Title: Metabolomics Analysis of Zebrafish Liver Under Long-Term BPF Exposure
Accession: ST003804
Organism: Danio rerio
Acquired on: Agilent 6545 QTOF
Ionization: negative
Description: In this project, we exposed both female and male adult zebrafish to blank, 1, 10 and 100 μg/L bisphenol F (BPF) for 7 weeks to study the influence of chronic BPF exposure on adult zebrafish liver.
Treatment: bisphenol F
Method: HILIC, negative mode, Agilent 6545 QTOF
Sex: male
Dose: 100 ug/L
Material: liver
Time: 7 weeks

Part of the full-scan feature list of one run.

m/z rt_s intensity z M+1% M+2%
119.0 26 1.2e4 - - -
85.0 34 3.7e2 - - -
143.1 39 5.4e2 - - -
104.0 41 6.8e2 - - -
89.0 41 5.6e2 - - -
258.9 41 4.1e2 - - -
208.9 44 5.1e2 - - -
272.9 44 4.8e2 - - -
336.9 45 5.1e2 - - -
97.0 45 4.5e2 - - -
166.1 47 2.9e3 - - -
173.0 47 1.7e3 - - -
116.9 47 1.5e3 - - -
169.1 48 7.6e2 - - -
83.0 48 6.3e2 - - -
96.0 50 6.5e2 - - -
171.0 50 4.8e2 - - -
136.0 51 4.8e2 - - -
509.3 53 4.3e4 1 23 5
507.3 53 6.3e2 - - -
143.1 53 4.7e2 - - -
865.5 54 1.6e5 1 46 12
473.3 54 2.6e3 1 26 -
489.3 54 2.6e3 1 32 -
484.3 54 2.3e3 1 23 -
337.2 54 1.1e3 - - -
456.3 54 4.0e2 - - -
249.0 55 5.7e4 1 2 -
311.2 55 2.0e4 1 12 4
325.2 55 1.8e4 1 18 5
339.2 55 9.9e3 1 18 4
328.2 55 4.2e3 - - -
265.2 55 3.5e3 1 13 -
747.5 55 1.4e3 - - -
773.5 55 1.1e3 1 52 -
590.4 55 7.4e2 - - -
525.3 55 4.8e2 - - -
297.2 56 5.9e3 1 15 -
793.6 56 1.2e3 - - -
315.1 56 1.1e3 - - -
434.2 56 8.7e2 - - -
362.2 56 8.5e2 - - -
719.5 56 7.7e2 - - -
777.6 56 6.2e2 - - -
591.4 56 5.5e2 - - -
765.6 56 5.2e2 - - -
370.0 56 3.9e2 - - -
283.3 57 1.1e5 1 14 1
327.2 57 7.1e4 1 16 6
605.4 57 7.7e3 1 32 8
277.2 57 1.2e3 - - -
229.1 57 1.1e3 - - -
349.3 57 9.4e2 - - -
269.2 57 7.8e2 - - -
311.3 57 7.1e2 - - -
337.3 57 6.9e2 - - -
271.2 57 5.5e2 - - -
454.2 57 4.9e2 - - -
101.1 57 4.6e2 - - -
408.2 57 4.3e2 - - -
255.2 57 2.3e5 1 11 1
883.5 57 4.8e4 1 36 -
834.5 57 3.4e4 1 38 13
281.3 57 3.1e4 1 16 -
279.2 57 3.0e4 1 13 -
885.6 57 2.8e4 1 32 6
806.5 57 1.7e4 1 39 18
881.5 57 1.3e4 1 40 -
301.2 57 1.0e4 1 17 -
303.2 57 4.1e3 1 18 14
857.5 57 4.0e3 1 47 18
909.6 57 2.5e3 1 47 -
832.5 57 1.9e3 1 51 -
907.5 57 1.6e3 1 50 -
911.6 57 1.4e3 - - -
499.3 57 1.2e3 1 37 -
860.5 57 9.9e2 1 72 -
820.5 57 9.1e2 - - -
879.5 57 8.8e2 1 60 -
810.5 57 8.7e2 1 47 -
905.5 57 6.9e2 - - -
862.6 57 6.4e2 - - -
927.5 57 5.6e2 - - -
848.5 57 5.4e2 1 48 -
267.2 57 5.1e2 - - -
307.3 57 5.0e2 - - -
621.4 57 4.8e2 - - -
871.6 57 4.4e2 - - -
331.3 57 4.4e2 - - -
447.1 57 3.7e2 - - -
855.5 58 3.9e3 1 48 -
253.2 58 2.8e3 1 16 -
227.2 58 2.6e3 1 14 -
555.3 58 8.9e2 - - -
269.1 58 6.3e2 - - -
297.2 58 6.1e2 - - -
275.2 58 4.7e2 - - -
316.1 58 4.3e2 - - -
293.2 59 4.9e4 1 12 2
654.3 59 8.0e3 1 22 -
355.1 59 3.0e3 1 20 -
513.3 59 2.8e3 1 32 -
626.3 59 1.4e3 - - -
330.3 59 6.8e2 - - -
236.1 59 6.5e2 - - -
299.3 59 5.8e2 - - -
125.9 59 4.8e2 - - -
434.3 59 4.3e2 - - -
221.1 59 3.9e2 - - -
515.3 60 4.7e4 1 21 4
429.4 60 2.0e4 1 26 4
697.3 60 4.4e3 1 29 -
360.1 60 2.0e3 - - -
312.3 60 1.9e3 - - -
199.2 60 1.2e3 - - -
501.3 60 1.1e3 1 31 -
445.4 60 1.0e3 - - -
328.3 60 8.5e2 - - -
772.5 60 5.1e2 - - -
282.3 60 4.8e2 - - -
543.3 60 4.0e2 - - -
762.5 61 3.4e4 1 34 21
790.5 61 1.3e4 1 38 12
788.5 61 4.8e3 1 39 -
786.5 61 3.1e3 1 43 -
746.5 61 2.5e3 - - -
309.2 61 1.9e3 1 28 -
171.1 61 1.7e3 - - -
336.3 61 1.4e3 - - -
346.1 61 1.2e3 - - -
536.5 61 9.8e2 - - -
816.5 61 9.5e2 1 57 -
776.5 61 8.1e2 - - -
748.5 61 7.5e2 - - -
538.3 61 5.4e2 - - -
608.5 61 5.1e2 - - -
681.3 61 4.5e2 - - -
760.5 61 3.9e2 - - -
185.2 61 3.8e2 - - -
736.5 62 2.8e3 1 40 -
114.9 62 1.5e3 - - -
738.5 62 1.1e3 1 37 -
822.5 62 6.9e2 - - -
205.2 62 4.8e2 - - -
960.6 63 2.7e3 1 60 20
938.5 63 2.5e3 1 55 -
912.5 63 1.8e3 1 57 26
239.1 63 1.2e3 - - -
248.1 63 9.5e2 - - -
545.3 63 8.4e2 - - -
92.0 63 8.1e2 - - -
920.6 63 6.2e2 1 54 -
874.6 63 4.7e2 - - -
916.6 63 4.5e2 - - -
866.6 64 1.5e5 1 39 12
892.6 64 1.0e4 1 43 -
157.1 64 1.0e4 1 8 -
850.6 64 8.1e3 1 41 -
171.1 64 6.1e3 1 9 -
890.5 64 5.2e3 1 47 -
894.6 64 4.5e3 1 41 19
852.6 64 4.4e3 1 42 16
864.5 64 2.0e3 1 49 -
880.6 64 2.0e3 1 48 -
882.6 64 9.9e2 1 40 -
934.6 64 9.4e2 1 51 -
932.6 64 9.1e2 1 51 -
878.6 64 8.2e2 1 48 -
914.5 64 8.2e2 1 39 -
876.6 64 7.8e2 1 56 -
828.6 64 5.2e2 - - -
836.6 64 4.8e2 - - -
888.5 64 4.7e2 - - -
912.6 64 4.3e2 - - -
531.3 65 9.8e5 1 30 7
820.6 65 2.2e4 1 35 7
840.5 65 1.7e4 1 40 30
818.5 65 1.2e4 1 37 -
844.6 65 3.2e3 1 41 -
846.6 65 2.1e3 1 38 -
804.6 65 1.9e3 1 43 20
824.5 65 1.4e3 1 53 -
802.6 65 9.9e2 1 46 -
848.6 65 9.6e2 1 37 -
826.5 65 8.4e2 1 46 -
93.0 65 4.5e2 - - -
260.1 65 3.6e2 - - -
183.0 66 9.7e2 - - -
545.3 66 8.9e2 1 36 -
794.5 66 7.2e2 - - -
834.6 66 4.8e2 - - -
529.3 67 8.9e3 1 26 -
143.1 67 2.4e3 - - -
165.0 67 1.5e3 - - -
332.1 67 1.1e3 - - -
527.3 67 5.4e2 - - -
113.0 68 1.9e4 - - -
69.0 68 3.1e3 - - -
309.0 68 1.6e3 1 18 -
498.3 69 4.2e3 1 30 -
